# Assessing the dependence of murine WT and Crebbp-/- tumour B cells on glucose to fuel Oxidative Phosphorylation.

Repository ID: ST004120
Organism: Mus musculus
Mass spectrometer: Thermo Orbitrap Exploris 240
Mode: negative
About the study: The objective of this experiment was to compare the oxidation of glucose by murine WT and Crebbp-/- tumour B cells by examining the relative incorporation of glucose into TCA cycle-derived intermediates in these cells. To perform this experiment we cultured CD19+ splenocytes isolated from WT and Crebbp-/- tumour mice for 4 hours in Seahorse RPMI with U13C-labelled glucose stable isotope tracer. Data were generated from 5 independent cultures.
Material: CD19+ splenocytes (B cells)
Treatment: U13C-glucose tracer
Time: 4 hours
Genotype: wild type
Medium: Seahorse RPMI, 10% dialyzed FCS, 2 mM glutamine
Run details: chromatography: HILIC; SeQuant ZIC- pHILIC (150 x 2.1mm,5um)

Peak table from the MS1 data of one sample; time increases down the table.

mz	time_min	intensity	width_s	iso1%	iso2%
866.716	15.20	3.1e5	9	-	-
724.773	15.20	3.0e5	20	-	-
526.841	15.20	3.0e5	6	-	-
416.899	15.20	2.9e5	8	-	-
716.788	15.20	2.7e5	6	-	-
825.227	15.20	2.7e5	17	-	-
100.002	15.20	2.6e5	9	-	-
181.009	15.20	2.6e5	9	-	-
758.779	15.20	2.5e5	10	-	-
825.060	15.20	2.5e5	5	-	-
580.312	15.20	2.4e5	13	85	-
772.245	15.20	2.4e5	17	58	-
860.381	15.20	2.3e5	9	-	-
719.096	15.20	2.3e5	5	-	-
537.833	15.20	2.2e5	5	-	-
833.744	15.20	1.9e5	12	-	-
374.890	15.20	1.9e5	6	-	-
811.762	15.20	1.8e5	11	-	-
296.919	15.20	1.8e5	11	-	-
200.957	15.20	1.7e5	13	-	-
187.955	15.20	1.7e5	9	-	-
266.929	15.20	1.7e5	17	-	-
82.974	15.20	1.5e5	11	-	-
886.726	15.20	1.5e5	14	-	-
736.798	15.20	1.3e5	8	-	-
394.851	15.20	1.2e5	10	-	-
588.835	15.20	1.2e5	8	-	-
761.254	15.20	1.1e5	14	87	-
306.922	15.20	1.1e5	12	-	-
182.923	15.20	1.1e5	7	-	-
269.958	15.20	1.1e5	10	-	-
354.892	15.20	1.1e5	14	-	-
767.750	15.20	1.0e5	23	-	-
392.855	15.20	9.9e4	6	-	-
844.412	15.20	9.7e4	11	-	-
732.762	15.20	9.6e4	13	-	-
261.918	15.20	9.4e4	12	-	-
355.901	15.20	7.5e4	5	-	-
76.198	15.20	7.3e4	21	-	-
458.826	15.20	6.7e4	6	-	-
652.789	15.22	6.9e5	12	-	-
601.806	15.22	6.5e5	16	-	-
246.942	15.22	6.2e5	12	-	-
176.976	15.22	5.9e5	9	-	-
760.752	15.22	5.2e5	17	19	-
621.815	15.22	4.4e5	10	-	-
560.316	15.22	4.1e5	10	54	-
315.402	15.22	3.0e5	9	38	-
845.223	15.22	2.9e5	9	-	-
154.994	15.22	2.9e5	14	-	-
387.878	15.22	2.5e5	9	-	-
790.072	15.22	2.3e5	5	-	-
71.011	15.22	2.3e5	18	-	-
256.927	15.22	2.0e5	14	-	-
136.983	15.22	2.0e5	12	-	-
845.392	15.22	2.0e5	17	-	-
293.920	15.22	1.8e5	7	-	-
226.930	15.22	1.7e5	10	-	-
792.240	15.22	1.7e5	18	77	-
359.891	15.22	1.3e5	12	-	-
264.908	15.22	1.3e5	15	-	-
661.452	15.22	1.3e5	10	-	-
328.879	15.22	1.2e5	14	-	-
99.006	15.22	1.2e5	10	-	-
253.927	15.22	1.2e5	13	-	-
719.429	15.22	1.2e5	18	-	-
689.452	15.22	1.1e5	19	-	-
228.920	15.22	1.1e5	9	-	-
750.263	15.22	1.1e5	10	-	-
760.429	15.22	1.0e5	11	-	-
84.991	15.22	1.0e5	14	-	-
402.884	15.22	9.4e4	7	-	-
399.870	15.22	7.8e4	10	-	-
78.229	15.22	6.9e4	6	-	-
696.779	15.23	5.2e5	12	-	-
873.377	15.23	4.0e5	19	-	-
356.904	15.23	3.7e5	13	-	-
813.734	15.23	3.3e5	9	-	-
719.764	15.23	3.0e5	17	22	-
817.398	15.23	2.8e5	13	-	-
82.975	15.23	2.4e5	11	-	-
655.289	15.23	2.0e5	16	-	-
482.871	15.23	2.0e5	6	-	-
773.434	15.23	1.9e5	14	-	-
730.785	15.23	1.6e5	14	-	-
668.785	15.23	1.4e5	16	-	-
352.862	15.23	1.3e5	13	-	-
97.027	15.23	1.3e5	13	-	-
183.984	15.23	1.2e5	10	-	-
527.330	15.23	1.1e5	16	-	-
227.948	15.23	1.1e5	14	-	-
364.873	15.23	9.6e4	11	-	-
70.311	15.23	9.3e4	13	-	-
91.971	15.23	6.6e4	8	-	-
844.719	15.25	6.7e5	19	-	-
822.753	15.25	2.7e5	10	-	-
895.368	15.25	2.6e5	17	-	-
754.751	15.25	2.1e5	7	-	-
186.972	15.25	1.8e5	18	-	-
335.398	15.25	1.6e5	11	-	-
83.725	15.25	1.6e5	5	-	-
372.893	15.25	1.3e5	12	-	-
348.912	15.25	1.1e5	8	-	-
122.025	15.25	1.0e5	6	-	-
312.902	15.25	9.5e4	7	-	-
271.938	15.25	9.3e4	5	-	-
808.755	15.25	8.9e4	10	-	-
344.877	15.25	8.1e4	7	-	-
250.037	15.25	6.6e4	14	-	-
754.082	15.26	6.5e5	18	-	-
860.047	15.26	4.5e5	22	-	-
752.767	15.26	1.9e5	15	-	-
774.749	15.26	1.5e5	12	-	-
747.788	15.26	1.4e5	14	-	-
100.983	15.26	1.4e5	7	-	-
895.702	15.26	1.2e5	17	-	-
803.745	15.26	8.3e4	9	-	-
224.999	15.26	7.9e4	8	-	-
732.091	15.28	5.1e5	13	-	-
228.940	15.28	3.1e5	10	-	-
162.964	15.28	3.0e5	13	-	-
124.972	15.28	2.4e5	16	-	-
897.703	15.28	2.1e5	21	-	-
803.070	15.28	2.1e5	18	-	-
704.106	15.28	1.9e5	7	-	-
732.427	15.28	1.6e5	13	-	-
165.058	15.28	9.7e4	43	-	-
557.841	15.28	7.3e4	5	-	-
376.866	15.28	6.8e4	14	-	-
200.119	15.28	6.3e4	108	-	-
330.880	15.28	5.5e4	6	-	-
745.763	15.28	4.8e4	7	-	-
82.085	15.28	4.6e4	6	-	-
122.971	15.30	1.3e5	10	-	-
844.077	15.30	1.3e5	10	-	-
168.057	15.30	6.9e4	43	-	-
94.030	15.30	6.2e4	37	-	-
158.944	15.31	8.5e4	11	-	-
105.038	15.31	5.8e4	23	-	-
852.719	15.33	1.9e5	16	-	-
682.124	15.33	1.4e5	6	-	-
156.943	15.33	7.5e4	21	-	-
83.014	15.33	6.4e4	19	-	-
800.725	15.33	5.4e4	7	-	-
154.041	15.34	7.1e4	64	-	-
116.035	15.34	5.8e4	248	-	-
74.025	15.36	1.7e5	67	-	-
715.756	15.36	8.7e4	7	-	-
134.986	15.36	6.0e4	13	-	-
194.906	15.37	2.7e5	3	-	-
830.050	15.37	1.2e5	6	-	-
124.040	15.37	8.4e4	258	-	-
843.381	15.37	6.1e4	6	-	-
803.404	15.37	5.6e4	9	-	-
397.859	15.37	5.6e4	8	-	-
140.025	15.37	5.5e4	89	-	-
396.861	15.37	5.4e4	6	-	-
523.820	15.37	4.9e4	7	-	-
452.853	15.37	4.6e4	5	-	-
588.796	15.37	4.2e4	6	-	-
865.371	15.39	1.2e5	4	-	-
759.407	15.39	1.1e5	6	-	-
808.060	15.39	1.0e5	6	-	-
609.791	15.39	8.8e4	8	-	-
821.720	15.39	7.5e4	7	-	-
674.268	15.39	6.9e4	5	55	-
556.806	15.39	6.7e4	6	-	-
810.730	15.39	6.4e4	8	-	-
621.285	15.39	5.5e4	4	81	-
505.835	15.39	4.6e4	6	-	-
538.820	15.39	4.1e4	8	-	-
726.748	15.40	2.9e5	6	19	-
693.761	15.40	2.3e5	6	35	-
746.742	15.40	1.6e5	5	-	-
832.713	15.40	1.3e5	6	-	-
794.729	15.40	1.0e5	4	-	-
688.764	15.40	8.8e4	6	-	-
730.097	15.40	7.4e4	6	-	-
822.724	15.40	7.3e4	6	-	-
885.694	15.40	6.5e4	5	-	-
737.419	15.40	5.8e4	5	-	-
558.817	15.40	5.4e4	6	-	-
858.043	15.40	4.6e4	5	-	-
311.891	15.40	4.5e4	5	-	-
384.876	15.40	3.6e4	7	-	-
620.783	15.42	3.4e5	7	13	-
673.766	15.42	3.3e5	6	11	-
567.801	15.42	2.4e5	6	-	-
640.779	15.42	2.3e5	7	-	-
779.730	15.42	2.1e5	7	-	-
587.797	15.42	1.8e5	6	-	-
662.774	15.42	1.4e5	7	-	-
461.837	15.42	1.2e5	7	-	-
799.725	15.42	1.0e5	7	-	-
768.739	15.42	8.7e4	6	-	-
409.356	15.42	7.6e4	6	72	-
617.778	15.42	6.2e4	5	-	-
835.374	15.42	5.9e4	4	-	-
115.004	15.42	5.3e4	22	-	-
651.783	15.42	4.8e4	4	-	-
